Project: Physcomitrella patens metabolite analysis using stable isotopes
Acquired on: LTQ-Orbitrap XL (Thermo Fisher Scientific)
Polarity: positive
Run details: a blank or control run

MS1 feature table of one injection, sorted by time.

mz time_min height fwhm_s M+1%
199.988 1.72 3.7e5 73 -
158.961 1.83 7.0e5 42 -
110.020 1.83 1.9e5 37 -
141.959 1.87 1.5e5 35 -
173.030 1.87 8.1e4 23 -
163.133 1.91 6.1e4 37 -
158.003 2.11 4.2e5 35 -
141.959 2.11 1.4e5 21 -
163.133 2.11 6.2e4 66 -
171.149 2.15 1.3e5 9 -
173.030 2.23 7.0e4 14 -
132.004 2.31 7.1e4 12 -
119.107 2.38 4.0e4 21 -
158.961 2.42 5.2e5 49 -
184.961 2.42 4.5e4 95 -
199.029 2.46 8.0e4 80 -
195.088 2.46 7.8e4 121 -
102.034 2.46 4.6e4 91 -
158.003 2.50 4.2e5 26 -
186.956 2.54 6.9e5 34 -
182.985 2.54 2.9e5 72 -
141.959 2.54 1.4e5 24 -
110.020 2.71 9.6e4 20 -
171.149 2.75 1.3e5 20 -
186.956 2.96 7.0e5 33 -
110.020 3.08 6.3e4 20 -
110.020 3.17 7.2e4 10 -
163.133 3.30 6.2e4 18 -
141.959 3.43 1.6e5 51 -
110.020 3.43 7.7e4 28 -
186.956 3.51 5.0e5 13 -
141.959 3.60 1.5e5 10 -
141.959 3.77 1.6e5 10 -
171.149 3.77 1.2e5 13 -
119.107 3.81 4.8e4 47 -
163.133 3.90 5.9e4 67 -
158.961 3.99 2.0e5 16 -
141.959 4.07 1.7e5 29 -
141.959 4.25 1.6e5 10 -
186.956 4.38 4.4e5 56 -
